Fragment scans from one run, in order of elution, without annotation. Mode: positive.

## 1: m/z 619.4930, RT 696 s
TALL [50-100%]: 601.2854; 603.3304; 600.3242; 602.2346
MEDIUM [15-50%]: 437.1814; 609.8352; 585.3019; 578.3728; 573.7410; 584.1169; 611.5560; 342.9922; 577.2646; 269.0531

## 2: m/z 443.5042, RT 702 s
TALL [50-100%]: 425.2362
MEDIUM [15-50%]: 407.2746; 153.0668; 205.1416; 426.3034; 135.1224; 221.0539
SHORT [0-15%]: 277.1640; 207.0898; 408.2342; 163.0718; 389.3081; 149.1035; 147.1257

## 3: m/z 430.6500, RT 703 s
TALL [50-100%]: 311.2819
MEDIUM [15-50%]: 395.2775; 312.2682
SHORT [0-15%]: 413.3177; 411.2306; 319.1172; 329.1005; 317.2632; 412.2494; 315.1734; 313.1942; 305.1450; 307.1556; 394.3003

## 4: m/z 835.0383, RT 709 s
TALL [50-100%]: 817.4808
MEDIUM [15-50%]: 818.4085; 635.2560
SHORT [0-15%]: 773.4270; 309.0868; 485.2252; 315.2321; 547.2489; 353.2266; 270.8817; 397.1684; 529.2882; 818.6496; 267.1484

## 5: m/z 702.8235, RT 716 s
TALL [50-100%]: 685.3618
MEDIUM [15-50%]: 641.2874; 503.2073; 686.3773
SHORT [0-15%]: 642.3923; 504.1846; 686.1544; 271.1064; 597.2260; 315.1854; 643.3582; 265.1242; 267.1936; 684.7614

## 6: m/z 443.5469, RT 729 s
TALL [50-100%]: 237.1215; 149.0533
MEDIUM [15-50%]: 408.3226; 303.2968; 241.8969; 426.1976; 178.0842; 424.7718; 188.0844; 248.0843; 254.9905; 383.8658; 261.0527; 301.0826

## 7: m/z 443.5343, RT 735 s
TALL [50-100%]: 425.2871; 423.2197
MEDIUM [15-50%]: 424.2780; 405.2618; 426.2817; 265.1463; 397.3192
SHORT [0-15%]: 407.0894; 319.1585; 311.1298; 189.0893; 406.2175; 387.2515; 317.1498

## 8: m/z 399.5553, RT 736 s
TALL [50-100%]: 381.2043; 312.1738; 379.2108
MEDIUM [15-50%]: 313.1797; 382.3090; 380.3700; 357.1783; 323.2251; 294.1743; 235.1158; 381.3344; 270.1207; 337.2924; 273.3034

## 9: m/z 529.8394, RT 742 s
TALL [50-100%]: 272.2008; 397.2568; 497.2473
MEDIUM [15-50%]: 511.3447; 495.2863; 510.3595; 479.2642; 361.1218; 429.1974
SHORT [0-15%]: 480.1824; 329.1524; 345.1352; 443.2319; 398.2502

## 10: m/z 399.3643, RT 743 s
TALL [50-100%]: 379.2943; 380.2238; 381.2782; 327.2577
MEDIUM [15-50%]: 271.1910; 339.3097; 295.1645; 283.2378; 341.2238; 362.3392; 320.1469; 278.0798; 361.4117; 369.1200

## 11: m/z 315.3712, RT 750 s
TALL [50-100%]: 173.0461; 185.1472; 227.0552; 111.1107; 145.0315; 203.0371; 199.0214
MEDIUM [15-50%]: 245.1071; 149.1087; 147.1043; 259.0134; 163.0546; 143.1210; 213.0892

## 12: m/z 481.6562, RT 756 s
TALL [50-100%]: 355.1759
MEDIUM [15-50%]: 453.3256; 356.2105
SHORT [0-15%]: 423.2273; 357.1979

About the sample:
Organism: Fungi
Instrument: amaZon X
Preparation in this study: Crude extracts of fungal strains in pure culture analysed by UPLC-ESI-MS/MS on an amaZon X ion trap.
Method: UPLC-ESI-MS/MS, amaZon X
Setting: root endosphere isolate
Material: crude extract of pure fungal culture
Dataset: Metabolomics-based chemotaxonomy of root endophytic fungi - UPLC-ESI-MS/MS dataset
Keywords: Endophytes, Fungi
Repository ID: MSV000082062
